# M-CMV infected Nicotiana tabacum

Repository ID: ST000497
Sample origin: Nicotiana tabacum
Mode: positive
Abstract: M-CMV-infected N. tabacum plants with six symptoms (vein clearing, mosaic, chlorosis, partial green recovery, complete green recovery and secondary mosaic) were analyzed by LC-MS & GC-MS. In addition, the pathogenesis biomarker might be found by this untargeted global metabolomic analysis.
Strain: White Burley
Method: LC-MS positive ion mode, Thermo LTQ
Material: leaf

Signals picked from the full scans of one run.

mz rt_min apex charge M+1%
162.1 4.46 1.7e4 - -
222.1 4.47 4.1e4 - -
346.1 4.47 3.5e4 - -
191.1 4.47 3.2e4 - -
231.2 4.47 3.1e4 - -
227.1 4.47 2.7e4 - -
345.4 4.47 2.1e4 - -
478.4 4.47 2.1e4 - -
585.5 4.47 1.6e4 - -
297.1 4.47 1.6e4 - -
221.1 4.47 1.4e4 - -
407.4 4.48 3.9e4 1 41
351.3 4.48 1.6e4 - -
747.7 4.48 1.5e4 - -
977.5 4.48 1.4e4 1 49
433.3 4.48 1.3e4 - -
328.3 4.48 2.0e4 - -
427.6 4.48 1.4e4 1 39
976.6 4.48 1.4e4 - -
598.3 4.49 3.0e4 1 31
638.5 4.49 1.8e4 1 37
637.4 4.49 1.6e4 - -
258.1 4.50 2.9e4 - -
127.1 4.50 1.7e4 - -
440.3 4.50 1.4e4 - -
322.2 4.50 1.4e4 - -
363.4 4.51 6.6e4 1 18
305.2 4.51 5.9e4 1 25
313.3 4.51 4.9e4 - -
309.2 4.51 3.0e4 - -
323.2 4.51 2.5e4 - -
834.9 4.51 1.9e4 - -
331.4 4.51 1.7e4 - -
273.3 4.51 1.6e4 - -
879.7 4.51 1.6e4 - -
361.3 4.51 1.6e4 - -
376.1 4.51 1.3e4 - -
708.3 4.51 1.3e4 - -
325.3 4.52 3.1e4 - -
546.6 4.52 1.8e4 - -
314.3 4.52 1.7e4 - -
352.3 4.52 1.7e4 - -
854.3 4.52 1.6e4 - -
340.2 4.52 1.6e4 - -
353.4 4.52 1.5e4 - -
560.3 4.52 1.4e4 - -
360.2 4.52 3.1e4 - -
303.5 4.52 2.4e4 - -
748.9 4.52 1.8e4 - -
713.6 4.52 1.8e4 1 42
814.7 4.52 1.6e4 - -
546.5 4.52 1.3e4 - -
523.4 4.53 5.5e4 - -
524.4 4.53 4.7e4 - -
525.4 4.53 2.9e4 - -
296.2 4.53 2.1e4 - -
789.8 4.53 2.0e4 - -
545.6 4.53 1.4e4 - -
212.2 4.54 3.5e4 - -
220.1 4.54 3.1e4 - -
225.1 4.54 2.2e4 - -
724.1 4.54 2.1e4 - -
393.4 4.54 1.9e4 - -
537.3 4.54 1.7e4 - -
725.6 4.54 1.3e4 - -
230.2 4.54 4.1e4 - -
402.4 4.54 2.4e4 - -
419.4 4.54 1.9e4 - -
729.6 4.54 1.9e4 - -
725.2 4.54 1.6e4 - -
252.2 4.54 1.6e4 - -
574.3 4.54 1.6e4 1 41
424.7 4.54 1.3e4 - -
579.4 4.54 1.3e4 - -
699.6 4.54 1.3e4 - -
379.3 4.55 4.6e4 1 21
425.4 4.55 4.2e4 - -
320.3 4.55 2.2e4 - -
372.4 4.55 1.8e4 - -
170.1 4.55 1.8e4 - -
237.1 4.56 2.8e4 - -
192.1 4.56 2.1e4 - -
824.6 4.56 1.9e4 - -
522.3 4.57 2.7e4 - -
823.4 4.57 2.2e4 - -
846.4 4.57 1.3e4 - -
926.7 4.57 6.4e4 - -
927.3 4.57 4.7e4 - -
544.5 4.57 1.6e4 - -
295.0 4.57 1.6e4 - -
849.7 4.57 1.4e4 1 45
498.3 4.57 1.4e4 - -
377.2 4.58 4.7e4 1 26
920.3 4.58 4.6e4 1 26
461.2 4.58 2.5e4 - -
541.5 4.58 1.7e4 - -
467.3 4.58 1.4e4 - -
919.6 4.58 1.3e4 - -
236.1 4.58 2.8e4 - -
290.3 4.58 2.7e4 - -
214.2 4.58 2.7e4 - -
312.3 4.58 2.7e4 - -
880.1 4.58 2.6e4 - -
357.2 4.58 1.5e4 - -
536.2 4.59 1.9e4 - -
132.2 4.59 1.5e4 - -
288.1 4.60 3.4e4 - -
293.2 4.60 2.4e4 - -
272.2 4.60 1.8e4 - -
294.2 4.60 1.4e4 - -
828.5 4.61 1.8e4 1 73
510.3 4.61 1.8e4 - -
271.2 4.61 1.6e4 - -
450.3 4.61 1.5e4 - -
372.1 4.61 3.5e4 - -
286.4 4.61 1.8e4 - -
299.1 4.61 1.7e4 - -
803.3 4.61 1.3e4 - -
268.0 4.62 5.2e4 - -
233.2 4.62 4.2e4 - -
282.2 4.62 3.0e4 - -
370.5 4.62 2.9e4 - -
316.2 4.62 2.2e4 - -
247.2 4.62 2.2e4 - -
509.1 4.62 1.7e4 - -
464.5 4.62 1.5e4 - -
648.1 4.62 1.4e4 - -
778.3 4.62 1.3e4 - -
416.4 4.62 1.3e4 - -
431.6 4.63 6.6e4 - -
371.0 4.63 5.5e4 - -
230.2 4.63 4.2e4 - -
207.1 4.63 3.8e4 - -
504.1 4.63 3.5e4 - -
503.3 4.63 3.2e4 - -
254.2 4.63 2.5e4 - -
240.2 4.63 1.9e4 - -
429.5 4.63 1.3e4 - -
386.2 4.63 2.7e4 - -
793.5 4.63 2.3e4 - -
739.5 4.63 1.5e4 - -
703.9 4.63 1.4e4 - -
463.2 4.63 1.4e4 - -
370.1 4.63 1.3e4 - -
374.4 4.63 1.3e4 - -
391.2 4.64 5.7e4 - -
473.3 4.64 4.9e4 1 40
395.3 4.64 3.6e4 - -
967.1 4.64 3.2e4 1 62
563.1 4.64 1.9e4 - -
904.1 4.64 1.9e4 - -
702.2 4.64 1.5e4 - -
326.2 4.64 1.5e4 - -
762.5 4.64 1.4e4 - -
373.3 4.64 1.3e4 - -
327.2 4.64 1.3e4 - -
291.0 4.65 3.3e4 - -
661.5 4.65 2.6e4 - -
804.5 4.65 2.6e4 - -
393.3 4.65 1.9e4 - -
732.8 4.65 1.3e4 - -
920.4 4.65 3.6e4 - -
388.2 4.65 2.6e4 - -
726.3 4.65 2.2e4 1 51
255.3 4.65 2.1e4 - -
325.3 4.65 2.1e4 - -
273.3 4.65 1.9e4 - -
538.2 4.65 1.5e4 - -
285.3 4.65 1.4e4 - -
320.2 4.65 1.3e4 - -
507.4 4.66 6.2e4 1 32
261.2 4.66 3.5e4 - -
257.2 4.66 3.1e4 - -
777.5 4.66 1.4e4 - -
335.2 4.67 3.0e4 - -
644.1 4.67 2.8e4 - -
270.3 4.67 2.7e4 - -
284.3 4.67 2.7e4 - -
645.0 4.67 2.4e4 - -
358.2 4.67 1.7e4 - -
425.4 4.67 1.4e4 - -
404.3 4.67 1.3e4 - -
322.3 4.67 1.3e4 - -
684.4 4.67 1.3e4 - -
269.2 4.68 7.1e4 - -
426.3 4.68 6.7e4 1 20
313.4 4.68 3.9e4 - -
431.3 4.68 3.1e4 - -
267.3 4.68 2.3e4 - -
224.1 4.68 2.3e4 - -
789.7 4.68 2.0e4 - -
649.5 4.68 1.3e4 - -
295.7 4.68 3.7e4 - -
346.2 4.68 2.2e4 - -
821.4 4.68 1.8e4 - -
143.1 4.68 1.8e4 - -
323.3 4.68 1.4e4 - -
105.2 4.69 5.7e4 - -
471.3 4.69 4.3e4 1 48
631.5 4.69 3.1e4 1 35
